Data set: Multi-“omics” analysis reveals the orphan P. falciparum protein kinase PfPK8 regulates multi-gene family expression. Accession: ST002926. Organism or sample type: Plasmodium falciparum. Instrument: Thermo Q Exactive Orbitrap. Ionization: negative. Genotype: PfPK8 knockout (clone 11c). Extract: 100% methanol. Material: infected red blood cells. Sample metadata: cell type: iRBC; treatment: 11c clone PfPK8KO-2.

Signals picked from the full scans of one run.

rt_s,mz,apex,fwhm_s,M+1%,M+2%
148,109.004,1.3e6,55,-,-
213,109.004,1.5e6,94,-,-
217,797.533,2.3e6,16,50,-
218,747.518,2.2e7,15,43,-
218,771.518,1.1e7,15,48,-
218,769.503,7.1e6,15,44,-
218,775.547,6.7e6,18,-,-
218,743.487,4.3e6,15,45,-
218,795.518,4.2e6,14,46,-
218,767.487,2.3e6,14,45,-
218,793.503,1.2e6,14,52,-
218,733.503,1.1e6,15,38,15
218,821.533,1.0e6,16,-,-
218,823.549,1.0e6,14,-,-
218,757.501,5.5e5,17,-,-
218,85.727,5.5e5,15,-,-
219,773.534,1.7e7,16,48,-
219,759.516,1.3e6,18,-,-
219,85.951,7.9e5,16,-,-
220,745.503,1.0e7,15,39,-
221,776.552,2.8e6,21,26,5
221,719.487,1.4e6,14,43,-
221,822.535,6.6e5,16,-,-
221,824.551,6.2e5,19,-,-
223,391.753,1.0e6,14,45,-
224,404.761,2.0e6,16,48,-
224,321.211,1.5e6,13,21,5
224,416.761,8.7e5,11,47,-
225,393.263,1.2e6,16,-,-
225,911.566,1.1e6,14,56,22
225,756.483,5.4e5,13,-,-
225,390.745,5.1e5,10,29,-
225,671.466,4.7e5,12,30,-
226,810.529,9.2e6,14,48,23
226,786.529,8.6e6,14,49,-
226,784.514,5.2e6,12,47,-
226,835.534,4.7e6,16,-,-
226,836.542,4.6e6,15,44,19
226,808.514,3.7e6,12,51,-
226,760.515,3.5e6,14,62,-
226,834.528,3.4e6,13,-,-
226,325.184,3.0e6,12,24,-
226,885.549,1.9e6,15,48,-
226,782.498,1.7e6,13,55,-
226,883.535,1.7e6,13,35,-
226,833.519,1.2e6,14,-,-
226,758.499,1.0e6,16,-,-
226,857.519,9.1e5,12,68,-
226,417.769,8.0e5,12,41,-
226,403.753,7.2e5,12,47,-
226,1011.763,6.1e5,14,-,-
226,699.496,4.7e5,15,40,-
227,788.544,7.2e6,18,48,-
227,861.550,4.7e6,14,44,-
227,311.169,3.4e6,11,20,-
227,859.534,2.7e6,15,47,-
227,265.148,1.8e6,9,16,-
227,339.200,1.8e6,11,19,-
227,293.178,9.8e5,13,-,-
227,806.498,6.9e5,12,80,-
227,985.747,5.3e5,17,67,-
227,832.510,4.6e5,15,-,-
227,849.548,4.6e5,15,-,-
228,392.761,2.0e6,17,-,-
228,393.769,2.0e6,16,57,-
228,379.753,9.4e5,12,39,-
228,673.482,8.3e5,16,-,-
229,297.153,1.0e6,11,18,-
229,863.565,6.3e6,18,46,13
229,790.549,9.9e5,21,-,-
229,1012.768,4.6e5,14,-,-
232,311.296,1.5e6,19,-,-
232,283.231,8.6e5,12,-,-
232,283.306,5.9e5,7,-,-
233,329.249,1.0e6,13,-,-
233,224.028,9.6e5,35,-,-
233,305.249,6.3e5,16,-,-
233,297.280,4.8e5,15,-,-
234,303.233,1.1e6,15,18,-
234,163.062,7.2e5,35,-,-
234,509.289,7.1e5,11,-,-
234,327.254,4.7e5,11,-,-
235,283.264,5.4e7,18,19,2
235,281.249,2.7e7,15,20,-
235,223.028,5.5e6,39,-,-
235,279.233,4.3e6,15,22,-
235,511.304,1.6e6,12,26,-
235,445.085,8.5e5,30,44,26
235,301.238,5.6e5,14,-,-
236,269.249,2.8e6,14,20,-
236,277.217,1.5e6,12,21,-
236,299.045,1.2e6,34,-,-
236,329.270,6.2e5,18,28,-
237,255.233,5.8e7,16,17,2
237,483.273,1.2e6,13,25,-
237,253.218,9.9e5,14,24,-
239,372.067,1.4e6,29,-,-
239,241.218,1.4e6,13,19,-
239,297.244,8.6e5,13,24,-
239,267.233,5.4e5,13,-,-
240,255.262,8.6e5,8,16,-
240,283.298,6.9e5,16,21,-
240,255.211,6.4e5,7,-,-
240,285.207,5.4e5,10,22,-
241,842.555,9.7e5,36,48,-
241,271.192,7.5e5,11,18,-
241,297.047,8.3e6,35,26,-
241,371.066,4.2e6,31,-,-
241,373.064,8.5e5,29,-,-
241,663.521,6.0e5,29,-,-
241,736.492,5.1e5,27,50,-
243,389.077,8.0e5,31,-,-
243,225.025,6.8e5,37,-,-
243,269.212,6.3e5,12,-,-
243,868.571,6.2e5,37,52,-
243,844.571,1.2e6,49,-,-
243,315.058,1.1e6,34,-,-
243,257.176,9.9e5,9,22,-
244,313.079,2.3e6,33,27,14
244,199.170,2.0e6,11,14,-
244,712.492,1.2e6,51,41,-
244,816.540,1.1e6,23,-,-
244,764.521,8.8e5,37,59,-
244,665.536,8.2e5,27,38,-
244,253.075,7.7e5,15,-,-
244,637.505,6.4e5,37,57,-
244,639.520,5.7e5,20,-,-
244,840.539,4.6e5,23,-,-
244,299.187,4.6e5,9,-,-
246,740.524,1.2e6,51,50,-
246,806.554,6.5e5,59,-,-
247,820.571,7.0e6,109,-,-
247,165.041,3.5e6,39,-,-
247,818.555,2.5e6,59,50,-
247,716.524,2.5e6,203,-,-
247,792.542,1.5e6,39,44,-
247,846.587,1.5e6,111,51,-
247,714.509,1.3e6,52,39,-
247,742.539,1.2e6,194,-,-
247,738.508,1.1e6,36,-,-
247,766.535,1.0e6,50,38,26
247,255.197,6.0e5,11,-,-
247,845.575,5.7e5,41,-,-
247,285.171,4.7e5,10,11,-
247,241.181,4.6e5,9,-,-
248,243.160,1.3e6,9,15,-
249,185.155,5.2e5,10,9,-
251,821.575,3.3e6,113,36,-
251,795.562,6.6e5,68,-,-
251,743.543,6.0e5,191,-,-
252,239.060,5.8e6,37,-,-
252,229.145,1.5e6,9,14,-
252,227.165,4.9e5,10,-,-
253,717.527,1.1e6,205,25,-
253,240.060,9.1e5,38,-,-
253,271.155,4.7e5,10,11,-
253,403.307,1.6e6,30,26,-
253,171.139,1.5e6,9,13,-
253,849.607,7.7e5,180,-,-
254,794.556,1.4e6,130,-,-
254,241.056,5.9e5,39,-,-
255,375.275,1.3e6,27,22,-
256,848.602,1.7e6,180,-,-
257,213.150,5.1e5,11,9,-
258,215.129,1.7e6,9,12,-
260,157.123,3.1e6,10,10,-
261,599.320,8.9e5,15,30,-
265,205.160,6.4e5,50,18,-
268,201.113,1.8e6,8,12,-
268,199.134,6.2e5,9,-,-
270,143.108,1.2e6,12,9,-
278,285.207,5.3e5,9,21,-
279,582.341,5.1e5,14,27,-
280,187.098,2.0e6,8,11,-
280,242.176,6.5e5,8,15,-
280,185.119,5.8e5,8,11,-
282,129.092,7.9e5,10,6,12
286,271.192,7.3e5,6,15,-
286,556.326,7.1e5,10,27,-
286,452.280,5.3e5,9,23,-
287,173.082,1.9e6,5,8,-
287,171.103,9.3e5,7,8,-
287,215.093,5.6e5,8,13,-
287,313.119,5.1e5,7,18,-
287,135.092,5.0e5,6,-,-
288,185.106,4.3e6,6,18,-
288,316.657,1.3e6,5,27,-
288,298.190,9.8e5,6,37,-
288,157.087,6.1e5,6,-,-
288,237.125,5.7e5,7,11,-
288,296.798,5.1e5,6,39,-
288,371.219,9.1e6,6,18,3
288,451.329,5.9e6,6,26,5
288,528.268,5.9e6,6,28,6
288,487.306,4.3e6,8,26,-
288,513.330,2.8e6,6,-,-
288,677.497,2.7e6,6,44,10
288,634.321,2.4e6,6,34,9
288,739.499,2.4e6,6,46,-
288,474.236,2.3e6,6,24,4
288,514.327,2.1e6,7,-,-
288,370.235,1.4e6,6,-,-
288,115.076,1.1e6,6,-,-
288,713.474,9.6e5,9,-,-
288,236.614,9.4e5,5,19,-
288,159.066,9.2e5,6,9,-
288,243.160,9.1e5,5,16,-
288,229.144,8.3e5,6,-,-
288,547.734,7.1e5,4,54,-
288,257.176,6.7e5,6,-,-
288,215.129,6.3e5,6,-,-
288,468.247,6.1e5,6,25,-
288,498.257,5.6e5,6,32,-
288,454.231,5.1e5,5,-,-
288,597.386,4.6e5,5,31,-
289,101.061,6.1e5,9,-,-
289,129.056,5.7e5,23,-,-
291,489.303,1.3e6,9,-,-
291,127.040,4.8e5,83,-,-
291,515.330,4.8e5,7,-,-
298,257.151,8.0e5,18,12,-
340,109.004,1.1e6,44,-,-
342,114.936,5.6e5,12,3,-
364,740.524,6.9e5,138,-,-
417,744.555,1.6e6,137,44,12
435,353.049,5.4e5,10,24,-
458,875.685,7.5e5,30,50,-
459,399.250,4.7e5,54,23,8
461,129.092,1.5e6,20,9,-
461,873.671,1.1e6,23,50,-
461,143.108,7.7e5,22,9,-
462,227.202,5.8e6,59,15,-
462,151.015,2.3e6,95,7,-
462,114.936,2.1e6,39,2,49
462,109.004,2.1e6,110,-,-
462,293.176,9.2e5,71,21,-
462,213.161,9.0e5,21,14,-
462,149.995,6.7e5,84,-,-
462,221.082,5.9e5,25,16,-
463,112.986,1.1e7,176,-,-
463,171.103,9.5e5,11,9,-
463,157.123,5.3e5,80,-,-
464,763.561,3.5e6,9,46,15
464,241.156,1.8e6,8,13,-
464,193.051,9.2e5,16,11,-
464,199.098,6.5e5,8,11,-
464,154.087,6.2e5,10,8,-
465,115.076,7.2e6,6,7,-
465,439.329,7.9e5,6,-,-
465,91.022,5.8e5,9,-,-
466,385.235,2.0e7,6,21,4
466,214.145,2.5e6,6,10,-
466,597.305,7.2e5,5,34,-
466,327.230,6.8e5,6,23,6
466,242.176,5.8e5,6,-,-
466,352.065,5.5e5,5,-,-
466,173.082,5.0e5,9,-,-
467,451.329,3.1e7,6,27,4
467,513.330,1.4e7,6,40,9
467,353.049,1.4e7,5,21,3
467,101.061,6.0e6,5,5,-
467,599.320,2.6e6,6,33,6
467,237.125,2.5e6,9,16,-
467,159.066,2.5e6,5,9,-
467,316.657,1.1e6,4,35,-
467,452.281,1.0e6,5,20,14
467,227.140,1.0e6,5,11,22
467,157.051,1.0e6,7,-,-
467,480.310,8.8e5,6,28,-
467,478.294,8.5e5,6,26,-
467,145.051,8.4e5,5,-,-
467,371.060,7.5e5,5,17,-
467,524.300,7.4e5,6,29,-
467,391.285,7.3e5,5,-,-
467,556.326,6.7e5,5,28,-
467,127.077,6.7e5,5,-,-
467,440.312,6.3e5,6,37,-
467,497.334,6.0e5,5,27,-
467,611.403,5.9e5,6,32,-
467,467.324,5.7e5,7,-,-
467,200.129,5.6e5,6,-,-
467,582.341,5.4e5,6,35,-
467,584.357,5.3e5,6,32,-
467,171.066,5.2e5,7,-,-
467,215.093,5.1e5,13,-,-
467,157.087,5.1e5,6,-,-
467,159.103,5.0e5,5,-,-
468,677.497,1.9e7,6,42,10
468,739.498,1.4e7,6,47,12
468,225.161,1.4e7,5,13,1
468,528.268,6.5e6,6,29,-
468,474.236,4.5e6,5,26,4
468,487.306,3.3e6,7,30,32
468,129.056,3.0e6,5,8,-
468,138.056,2.6e6,5,6,-
468,121.030,2.1e6,5,-,-
468,128.035,1.8e6,5,4,-
468,127.040,1.8e6,5,7,4
468,236.615,1.8e6,5,-,-
468,254.698,1.7e6,6,27,-
468,117.056,1.7e6,4,-,-
468,171.056,1.5e6,4,13,-
468,369.251,1.4e6,5,9,-
468,143.071,1.3e6,5,-,-
468,134.047,1.2e6,5,-,-
468,634.321,1.0e6,5,36,-
468,187.109,9.6e5,6,7,-
468,131.035,9.1e5,4,-,-
468,229.156,8.9e5,6,6,-
468,201.125,8.9e5,5,-,-
468,87.045,8.5e5,5,-,-
468,667.423,8.3e5,5,75,-
468,99.009,7.9e5,6,-,-
468,370.235,7.7e5,6,21,-
468,143.035,7.5e5,5,-,-
468,242.140,7.2e5,6,-,-
468,133.992,7.2e5,4,-,-
468,527.346,7.1e5,5,28,-
468,470.255,7.1e5,7,60,-
468,249.034,7.0e5,4,-,-
468,121.041,6.5e5,5,-,-
468,271.167,5.7e5,5,-,-
468,753.514,5.6e5,6,48,15
468,596.402,5.5e5,5,36,-
468,85.029,5.3e5,5,-,-
468,122.025,5.2e5,5,-,-
468,483.318,5.1e5,5,36,-
468,586.329,5.1e5,4,39,-
468,805.387,4.9e5,5,68,33
468,469.247,4.7e5,7,55,-
469,457.247,8.6e5,6,46,-
469,471.262,8.3e5,8,60,-
470,454.317,5.6e5,9,45,-
470,87.008,4.7e5,9,-,-
471,713.474,5.7e5,11,42,47
480,87.009,4.7e5,18,6,-
483,217.119,5.1e5,43,-,-
485,308.125,6.3e5,34,-,-
488,535.290,9.9e5,40,28,40
492,168.067,6.9e5,12,10,-
509,89.024,7.4e5,7,-,-
513,89.024,1.2e6,4,-,-
519,89.024,2.3e6,6,-,-
523,89.024,3.4e6,5,-,-
531,89.024,6.1e6,8,-,-
532,915.597,9.5e5,58,52,-
536,89.024,6.9e6,5,-,-
537,497.172,8.9e5,100,23,12
540,237.059,5.1e5,15,-,-
548,613.389,1.7e6,14,40,12
549,89.024,1.1e7,13,-,-
549,220.101,6.5e6,13,10,4
551,458.200,1.1e6,13,22,-
554,89.024,1.2e7,9,4,-
556,237.124,9.0e5,9,-,-
562,237.066,1.5e6,14,-,-
565,237.059,1.4e6,12,-,-
568,237.123,1.5e6,7,-,-
570,237.066,2.6e6,7,-,-
574,237.066,2.0e6,7,-,-
584,237.117,3.5e6,22,9,3
585,237.071,2.6e6,23,-,-
586,155.010,5.0e5,19,-,-
589,237.051,8.8e5,10,-,-
589,237.138,4.9e5,26,-,-
592,237.065,3.4e6,3,-,-
592,237.124,1.2e6,5,-,-
592,237.131,7.5e5,33,-,-
598,128.035,7.4e6,29,6,-
599,415.184,2.1e6,22,-,-
599,237.059,1.7e6,34,9,-
599,485.192,6.5e5,22,-,-
603,690.431,8.1e5,84,-,-
603,123.902,4.6e5,54,-,-
607,237.066,3.1e6,8,-,-
607,237.123,1.9e6,11,-,-
608,653.283,1.1e6,20,31,-
608,373.130,8.5e5,12,20,-
609,135.031,7.0e6,10,5,-
611,237.111,2.6e6,25,-,-
611,237.131,7.6e5,15,-,-
612,689.428,2.2e6,132,-,-
613,164.072,3.1e6,16,-,-
618,237.116,4.1e6,5,-,-
618,237.059,2.0e6,4,-,-
623,237.125,1.3e6,4,11,-
624,146.046,1.2e6,25,-,-
625,237.058,3.5e6,4,9,-
625,238.120,6.5e5,15,-,-
629,951.388,1.1e6,75,-,-
629,475.164,5.3e5,12,-,-
629,475.264,4.6e5,13,-,-
630,237.091,4.0e8,21,9,4
630,299.092,6.6e6,23,12,5
631,475.190,3.3e7,20,20,11
632,237.066,5.6e6,5,7,-
632,713.289,1.8e6,30,35,21
632,237.046,1.0e6,10,-,-
633,237.071,5.7e6,10,-,-
633,1189.486,5.6e5,75,-,-
